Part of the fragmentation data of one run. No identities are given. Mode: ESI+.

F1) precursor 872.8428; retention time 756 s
<peaks>
158.9629;39,
226.9528;100,
313.2782;33,
362.9425;26,
420.8586;26,
452.2794;34,
481.2905;26,
542.9352;26,
566.5015;32,
601.0062;31,
616.8934;26,
634.8746;45,
668.8765;29,
702.8690;32,
743.4974;26,
758.8041;31,
770.8392;30,
802.5668;55,
838.8316;45,
869.6628;46,
870.6873;38,
870.8575;34
</peaks>

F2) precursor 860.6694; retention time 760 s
<peaks>
158.9593;12,
213.1598;11,
226.9462;30,
247.1426;12,
294.1476;13,
294.9310;12,
298.2827;12,
362.9252;22,
413.2677;11,
437.0352;11,
466.3294;12,
520.3149;11,
572.9447;11,
692.8331;12,
725.4813;12,
741.5043;13,
789.6158;12,
795.5202;11,
856.0784;13,
857.5863;19,
857.7494;16,
860.6578;100
</peaks>

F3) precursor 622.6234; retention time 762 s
<peaks>
141.0708;30,
182.0971;34,
216.9252;22,
226.9535;33,
247.9187;23,
248.2100;30,
250.0685;23,
275.9527;29,
298.9131;24,
311.2923;100,
312.1884;28,
312.3013;24,
338.3423;100,
339.3691;21,
365.3196;33,
390.8683;21,
404.2162;23,
434.3036;33,
451.2994;26,
547.3060;22,
620.4006;31,
620.9025;29
</peaks>

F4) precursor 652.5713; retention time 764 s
<peaks>
173.0362;25,
174.9409;26,
216.2578;21,
224.2241;26,
226.9502;35,
228.9695;24,
243.9387;23,
280.9875;21,
299.2728;24,
310.9105;25,
320.9431;19,
378.9242;20,
401.9321;20,
451.3373;28,
567.2364;27,
578.7579;21,
598.8879;20,
640.9655;25,
649.4119;25,
649.5570;26,
650.4672;20,
652.5682;100
</peaks>

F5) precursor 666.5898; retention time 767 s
<peaks>
124.9254;46,
167.0270;37,
170.1181;36,
191.9285;30,
226.9502;85,
227.9576;40,
283.2674;48,
327.0647;29,
343.3225;47,
362.9314;29,
365.2278;28,
368.3093;34,
407.3728;32,
430.9082;97,
434.8999;28,
495.1115;30,
503.8773;31,
541.4857;32,
551.3234;28,
598.4344;31,
663.4225;29,
666.5812;100
</peaks>

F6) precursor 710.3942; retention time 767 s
<peaks>
93.0688;33,
162.0167;31,
226.9558;30,
270.2103;36,
312.3531;45,
327.2446;29,
347.2137;60,
348.2323;52,
349.1923;29,
444.8404;34,
447.9121;28,
504.3239;31,
510.5651;31,
535.0070;35,
556.5065;41,
569.4025;28,
572.4916;31,
640.5591;100,
641.5698;40,
642.5745;63,
647.5679;36,
708.5209;50
</peaks>

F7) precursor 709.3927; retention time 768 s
<peaks>
164.0077;46,
226.9484;100,
227.9442;36,
254.2753;38,
260.1317;35,
282.1454;43,
346.2440;38,
347.2155;71,
352.1871;46,
362.9395;76,
423.2328;35,
437.1803;38,
510.5723;52,
556.5039;82,
557.8342;35,
607.3848;50,
640.1796;38,
640.5656;62,
641.5660;35,
641.6129;38,
646.5462;36,
667.4786;41
</peaks>

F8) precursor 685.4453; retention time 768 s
<peaks>
97.1026;26,
123.0453;24,
146.0006;25,
158.9580;25,
162.0180;23,
226.9551;24,
243.9353;28,
275.1270;28,
284.2943;25,
291.1598;21,
297.2768;22,
342.3137;24,
364.2555;26,
372.4473;29,
558.8259;22,
601.2056;22,
667.4734;29,
681.5651;23,
682.4532;25,
683.4093;52,
683.5864;36,
685.4399;100
</peaks>

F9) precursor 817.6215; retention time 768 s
<peaks>
111.1136;63,
113.1037;67,
157.0978;59,
158.9662;64,
226.9499;63,
241.9668;62,
256.2614;59,
327.2375;58,
335.2556;64,
362.9263;95,
369.2682;58,
430.9191;100,
502.4008;59,
537.4807;71,
560.4633;64,
566.8712;56,
573.5107;71,
592.5120;60,
644.5905;62,
753.6054;56,
770.8618;86,
804.5430;56
</peaks>

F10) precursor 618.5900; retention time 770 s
<peaks>
63.0142;17,
109.1057;19,
123.1130;19,
139.1499;20,
145.0987;17,
159.1164;21,
173.1333;23,
226.9466;21,
230.9213;16,
243.2131;31,
260.2379;100,
262.2442;20,
278.2477;20,
279.2487;24,
280.9914;17,
311.2993;30,
312.3172;23,
340.3582;24,
400.8688;16,
436.4223;20,
600.5791;20,
616.6129;24
</peaks>

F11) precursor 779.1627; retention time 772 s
<peaks>
135.0024;24,
136.0327;20,
150.9738;20,
184.0728;100,
184.0939;39,
211.1376;25,
226.9537;62,
303.0833;25,
362.9272;27,
374.2806;23,
405.3044;22,
430.9110;38,
485.2813;22,
507.1377;32,
516.1716;23,
567.8900;21,
640.5699;55,
641.5818;34,
709.3892;20,
733.5258;27,
776.3553;21,
779.1520;40
</peaks>

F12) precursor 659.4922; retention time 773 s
<peaks>
69.9943;34,
97.1029;28,
125.1082;36,
216.9226;24,
226.9390;32,
256.2620;26,
296.9347;24,
349.2194;26,
352.3859;30,
435.8931;30,
478.8995;25,
497.4702;33,
502.8699;26,
518.3621;34,
518.4807;27,
519.4903;32,
573.1683;28,
576.5312;31,
591.5046;100,
592.4984;93,
657.4465;28,
657.5402;39
</peaks>

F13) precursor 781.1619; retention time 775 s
<peaks>
90.9780;17,
117.0575;17,
121.1031;20,
184.0733;55,
206.0109;18,
226.9514;31,
264.2839;19,
277.2168;20,
345.2465;17,
363.3045;18,
366.3018;19,
405.3025;16,
406.2951;19,
430.9186;18,
439.1578;20,
605.6104;22,
626.5765;20,
631.5700;17,
714.5132;23,
735.5162;17,
779.1462;100,
781.1537;50
</peaks>

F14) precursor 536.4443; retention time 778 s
<peaks>
107.0871;39,
133.0995;47,
147.1219;36,
148.1224;39,
159.1142;41,
169.0993;42,
183.1200;41,
197.1290;36,
209.0723;45,
211.1480;100,
213.0801;42,
230.9226;43,
231.1130;41,
239.1245;38,
241.2421;40,
243.2068;36,
256.2657;46,
290.2089;47,
360.2939;47,
366.9067;45,
368.8995;43,
465.3006;38
</peaks>

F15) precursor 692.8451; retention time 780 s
<peaks>
134.9997;36,
158.9576;39,
184.0766;82,
216.9204;45,
218.9183;52,
226.9501;100,
251.2297;39,
283.3220;39,
303.2038;48,
313.2790;46,
344.2255;42,
352.8964;66,
362.9198;42,
365.2576;39,
423.1706;40,
498.9062;42,
529.2847;39,
554.3856;39,
558.3405;43,
563.4702;42,
566.4865;37,
640.4655;56
</peaks>

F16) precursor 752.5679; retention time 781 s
<peaks>
135.1178;37,
145.9932;37,
164.0074;74,
226.9535;37,
273.2527;48,
362.9240;35,
366.9085;35,
389.3000;48,
390.3005;34,
434.8997;36,
496.4176;35,
519.2709;34,
685.4356;41,
694.4587;37,
694.5003;46,
695.5132;47,
709.3756;100,
710.3940;35,
711.3714;77,
711.3831;58,
750.5537;38,
752.5728;43
</peaks>

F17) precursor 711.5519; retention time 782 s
<peaks>
145.9957;28,
158.9595;29,
164.0101;28,
194.9993;27,
226.9480;100,
242.9143;30,
243.0972;28,
255.1989;27,
293.1655;27,
362.9332;30,
362.9696;28,
379.9271;30,
395.2090;30,
430.9091;28,
437.1843;47,
510.4969;32,
540.5188;29,
547.5052;43,
556.5089;53,
557.5064;35,
572.5821;28,
655.4603;37
</peaks>

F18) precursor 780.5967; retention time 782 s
<peaks>
103.0330;14,
118.0729;14,
164.0035;24,
184.0714;100,
185.0719;12,
226.9528;55,
228.9602;16,
236.1393;12,
243.9426;17,
251.0882;16,
311.2854;12,
378.2697;13,
389.3002;13,
405.3561;15,
430.9115;14,
439.1702;15,
446.8310;15,
507.1214;13,
515.1369;16,
583.4847;12,
723.4835;24,
744.7998;14
</peaks>

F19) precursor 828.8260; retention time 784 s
<peaks>
126.0043;26,
145.0966;22,
185.0702;20,
217.9261;20,
226.9543;100,
294.9439;34,
362.9223;24,
368.9146;21,
373.2979;24,
418.9411;21,
420.8821;37,
430.9129;32,
431.9113;20,
550.3272;21,
566.8975;34,
627.6035;22,
710.6650;21,
757.5953;20,
760.5226;25,
771.5100;23,
812.2943;20,
826.6288;20
</peaks>

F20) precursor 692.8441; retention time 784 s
<peaks>
158.9648;23,
184.0735;60,
216.9221;100,
226.9517;80,
228.9584;22,
276.9457;22,
283.2469;31,
294.9679;28,
308.3044;24,
311.2905;26,
326.2746;22,
329.2498;26,
362.9200;45,
400.8975;24,
408.8053;24,
502.8705;23,
549.5319;22,
556.8461;22,
565.1277;22,
570.4738;24,
689.4785;23,
690.5531;24
</peaks>

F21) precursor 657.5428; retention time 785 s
<peaks>
158.9624;51,
226.9480;65,
264.9308;42,
265.9678;45,
280.2650;40,
311.2934;53,
386.8839;39,
408.9010;38,
427.2781;39,
430.9151;53,
434.8884;73,
479.1999;43,
500.4825;100,
501.4753;49,
501.5164;45,
518.4944;83,
519.4920;92,
520.5128;65,
521.5142;44,
592.4667;38,
642.8916;42,
654.5684;58
</peaks>

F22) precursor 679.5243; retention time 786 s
<peaks>
144.0197;32,
158.9627;28,
162.0293;36,
163.1528;23,
226.9511;39,
227.9620;19,
242.9282;26,
258.2217;19,
264.2698;35,
280.2673;19,
477.4260;19,
503.5054;37,
520.5051;28,
521.5096;20,
524.4927;18,
540.4711;46,
542.4892;100,
543.4938;52,
558.4888;24,
559.4830;32,
560.4878;22,
640.4672;21
</peaks>

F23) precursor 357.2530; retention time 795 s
<peaks>
119.0861;23,
145.1026;18,
154.9358;18,
159.9805;31,
163.1452;23,
211.9930;20,
214.0172;20,
218.9090;19,
220.9305;100,
221.9416;18,
224.9295;20,
238.9495;27,
264.2710;22,
282.8798;25,
288.9237;21,
293.9006;26,
310.6881;21,
311.3861;20,
330.9093;23,
333.3923;23,
345.2256;19,
346.7054;21
</peaks>

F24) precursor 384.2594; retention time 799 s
<peaks>
113.9662;32,
136.9388;38,
184.0749;36,
211.9810;34,
227.9686;56,
230.0057;34,
232.9264;67,
259.2053;35,
260.0257;36,
264.2672;100,
265.2687;49,
267.1588;33,
268.1642;58,
269.1651;33,
283.8819;36,
303.1781;33,
327.9106;34,
342.0817;35,
342.2509;33,
348.8059;36,
356.9171;34,
370.2663;34
</peaks>

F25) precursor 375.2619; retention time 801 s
<peaks>
118.9193;42,
136.9309;58,
154.9393;55,
159.1108;41,
195.9992;43,
196.0152;38,
242.0686;32,
264.2679;100,
272.1754;46,
272.8517;37,
297.8975;39,
300.9192;34,
311.3835;41,
314.3810;42,
315.9310;42,
318.8508;42,
318.8899;43,
335.3463;47,
335.4155;36,
340.9127;42,
352.9001;35,
357.2401;34
</peaks>

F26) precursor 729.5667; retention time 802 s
<peaks>
165.1660;14,
174.1339;10,
179.1777;10,
184.0717;100,
185.0638;11,
257.1630;10,
257.2396;11,
264.2635;12,
337.2722;10,
339.2851;20,
502.5004;12,
547.4865;12,
557.5238;10,
573.2437;11,
574.4539;12,
574.5161;49,
575.5222;24,
628.5920;10,
654.4844;11,
664.6959;10,
671.4874;16,
727.5364;9
</peaks>

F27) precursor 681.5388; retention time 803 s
<peaks>
119.0865;14,
140.0465;15,
157.0678;19,
169.1028;13,
241.2000;14,
284.2842;13,
344.1191;15,
362.3334;21,
485.0857;18,
492.8482;16,
500.3076;13,
520.4912;16,
522.5306;15,
524.4813;16,
525.4810;35,
526.4890;15,
542.4899;100,
543.4994;25,
544.4991;17,
597.3865;19,
657.4448;14,
662.3292;15
</peaks>

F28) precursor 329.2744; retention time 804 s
<peaks>
240.0307;33,
243.8918;47,
248.8901;36,
256.9336;37,
261.9247;48,
263.9047;100,
264.8653;35,
265.2688;37,
269.7463;36,
269.9162;36,
276.9179;38,
281.9164;35,
284.8949;37,
287.2834;41,
289.9122;36,
290.8849;40,
297.8840;54,
298.8838;36,
303.8870;44,
303.9182;37,
304.8899;33,
306.9354;33
</peaks>

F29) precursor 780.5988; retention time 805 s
<peaks>
115.0389;22,
184.0718;100,
185.0704;21,
266.9801;15,
293.2814;17,
454.2106;16,
465.2257;34,
497.2649;14,
499.2672;17,
523.2039;13,
562.8154;21,
582.1693;16,
590.4770;16,
594.6117;15,
601.5674;18,
642.6882;23,
680.5529;26,
705.3377;24,
714.5270;17,
738.4628;15,
778.5402;23,
780.6051;17
</peaks>

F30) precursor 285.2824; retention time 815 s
<peaks>
130.0432;32,
133.0635;30,
158.9279;31,
159.0457;30,
182.8653;46,
198.9324;52,
200.9247;47,
213.9152;38,
214.0840;39,
216.9454;32,
217.0714;32,
234.9524;100,
244.9428;47,
245.9275;33,
246.0117;37,
250.9244;49,
256.9017;36,
260.9149;65,
261.9182;55,
262.9396;33,
269.9162;32,
278.9265;43
</peaks>

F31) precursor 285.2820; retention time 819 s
<peaks>
146.0367;32,
164.9848;51,
178.9304;56,
183.0457;36,
198.9299;84,
200.9236;33,
206.9249;28,
214.9377;32,
215.8893;51,
216.9461;100,
232.9351;39,
234.9551;48,
242.9455;33,
244.9368;36,
252.9609;57,
253.9552;37,
258.9366;28,
260.9151;51,
262.9472;39,
263.9050;28,
264.9335;45,
265.8829;33
</peaks>

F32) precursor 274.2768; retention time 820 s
<peaks>
60.0423;21,
83.0902;20,
145.0673;25,
156.9733;24,
160.9150;24,
161.9537;25,
168.9226;38,
188.9644;20,
191.9434;22,
192.8972;22,
197.1412;23,
198.9302;31,
199.9409;22,
216.9397;100,
217.9663;22,
234.9536;78,
235.9501;34,
236.8461;20,
252.9582;34,
252.9821;24,
254.9578;19,
271.9364;26
</peaks>

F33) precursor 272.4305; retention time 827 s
<peaks>
121.0677;53,
127.0867;47,
158.9279;57,
161.0285;46,
178.9197;91,
190.9627;57,
203.9373;58,
204.9298;49,
205.9133;44,
208.9612;68,
212.9361;73,
216.9387;86,
224.9095;57,
230.9480;47,
231.9314;63,
232.9320;52,
234.9474;100,
240.9006;74,
250.9308;56,
251.9085;46,
254.2436;71,
269.9261;68
</peaks>

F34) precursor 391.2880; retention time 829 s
<peaks>
149.0207;100,
149.0444;46,
149.8151;26,
181.0971;55,
183.9319;39,
232.9228;43,
251.8800;40,
273.9339;63,
283.8920;41,
290.8917;41,
291.9307;55,
300.0437;43,
307.8979;54,
316.8476;44,
318.8830;56,
329.8801;59,
339.2001;31,
346.8790;37,
351.8699;38,
361.9927;27,
371.8755;31,
372.2860;44
</peaks>

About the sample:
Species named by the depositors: Bryozoan and Tunicates
Acquired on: maXis
Preparation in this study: Invertebrate extracts analysed by UPLC-MS/MS on a maXis instrument.
Study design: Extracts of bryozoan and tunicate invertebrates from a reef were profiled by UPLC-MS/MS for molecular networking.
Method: UPLC-MS/MS, maXis
Material: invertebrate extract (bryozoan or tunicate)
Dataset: Moorea Reef Invertebrate Interactions UPLC MS/MS
Repository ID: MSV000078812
